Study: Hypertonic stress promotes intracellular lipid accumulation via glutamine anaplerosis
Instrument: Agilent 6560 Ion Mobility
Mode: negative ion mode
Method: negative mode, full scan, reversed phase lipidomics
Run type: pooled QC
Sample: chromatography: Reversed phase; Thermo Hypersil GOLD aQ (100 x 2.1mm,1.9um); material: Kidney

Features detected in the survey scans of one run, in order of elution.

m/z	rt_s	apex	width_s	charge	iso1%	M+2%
165.019	529	1.6e4	9	-	-	-
319.002	529	1.1e4	9	-	-	-
139.007	529	1.0e4	9	-	-	-
735.043	529	9.0e3	331	-	-	-
317.160	529	8.5e3	27	-	-	-
649.038	529	8.5e3	8	-	-	-
185.028	530	1.2e4	13	-	-	-
173.045	530	1.2e4	15	-	-	-
535.022	530	1.0e4	166	-	-	-
347.007	530	8.4e3	27	-	-	-
231.087	530	8.0e3	22	-	-	-
127.040	530	7.8e3	20	-	-	-
559.027	531	1.1e4	274	-	-	-
459.228	531	9.6e3	17	-	-	-
818.555	531	8.5e3	25	-	-	-
523.024	532	9.2e3	31	-	-	-
489.273	532	8.5e3	15	-	-	-
505.332	532	8.3e3	4	-	-	-
431.228	532	8.3e3	16	-	-	-
267.002	534	9.0e3	14	-	-	-
834.550	535	1.4e4	27	1	51	-
791.045	536	8.7e3	234	-	-	-
337.009	536	8.5e3	6	-	-	-
565.026	537	1.2e4	283	-	-	-
397.014	537	9.7e3	208	-	-	-
287.001	538	1.1e4	25	-	-	-
274.999	539	9.4e3	107	-	-	-
264.991	540	1.0e4	30	-	-	-
303.005	540	9.8e3	19	-	-	-
230.988	540	8.7e3	18	-	-	-
216.991	540	7.9e3	32	-	-	-
244.999	541	1.1e4	47	-	-	-
219.004	541	8.0e3	41	-	-	-
347.011	542	8.7e3	11	-	-	-
244.986	542	8.7e3	12	-	-	-
267.005	542	8.4e3	6	-	-	-
445.016	543	1.1e4	97	-	-	-
419.014	543	1.1e4	100	-	-	-
296.999	543	9.1e3	28	-	-	-
327.005	543	8.8e3	33	-	-	-
276.997	544	1.2e4	65	-	-	-
377.011	544	9.9e3	133	-	-	-
263.005	544	9.2e3	9	-	-	-
297.004	544	8.9e3	13	-	-	-
465.431	545	1.8e4	15	1	40	-
162.983	545	9.6e3	113	-	-	-
279.004	545	8.3e3	77	-	-	-
369.004	546	1.2e4	80	-	-	-
242.988	546	1.1e4	35	-	-	-
345.008	547	1.1e4	23	-	-	-
343.006	547	8.3e3	65	-	-	-
624.425	550	2.3e4	9	1	37	-
321.008	550	9.8e3	85	-	-	-
336.998	551	9.9e3	8	-	-	-
359.002	552	1.0e4	11	-	-	-
295.003	552	8.5e3	11	-	-	-
276.993	554	1.2e4	9	-	-	-
252.991	554	8.2e3	63	-	-	-
677.434	555	1.5e4	8	1	48	-
369.301	555	1.2e4	12	-	-	-
335.296	556	2.4e4	9	1	23	-
459.014	556	8.6e3	10	-	-	-
305.021	556	8.4e3	9	-	-	-
369.034	556	8.0e3	21	-	-	-
536.372	558	1.4e4	9	-	-	-
813.598	559	1.1e4	8	1	61	-
244.985	559	1.0e4	13	-	-	-
303.005	559	1.0e4	13	-	-	-
245.003	560	1.1e4	14	-	-	-
555.025	560	9.3e3	64	-	-	-
295.004	560	9.0e3	7	-	-	-
331.004	561	1.2e4	116	-	-	-
829.593	562	1.6e4	10	1	55	-
204.991	562	1.4e4	325	-	-	-
285.001	562	1.2e4	108	-	-	-
447.019	562	1.1e4	299	-	-	-
299.002	562	1.1e4	41	-	-	-
397.016	562	9.7e3	15	-	-	-
254.988	563	1.2e4	26	-	-	-
395.012	563	1.2e4	166	-	-	-
305.007	563	9.5e3	8	-	-	-
263.009	563	8.7e3	13	-	-	-
223.019	563	8.3e3	36	-	-	-
562.388	564	1.6e4	16	-	-	-
309.001	564	1.4e4	259	-	-	-
431.014	564	1.4e4	224	-	-	-
273.009	564	1.1e4	9	-	-	-
283.005	564	1.0e4	69	-	-	-
265.009	564	7.7e3	10	-	-	-
433.014	565	1.3e4	308	-	-	-
242.991	565	1.2e4	25	-	-	-
313.007	565	1.0e4	120	-	-	-
836.566	565	9.8e3	14	-	-	-
214.995	565	9.2e3	227	-	-	-
327.005	565	9.2e3	24	-	-	-
216.992	565	8.2e3	10	-	-	-
241.008	566	1.2e4	43	-	-	-
517.020	566	9.9e3	285	-	-	-
231.004	566	9.8e3	25	-	-	-
267.001	566	9.5e3	25	-	-	-
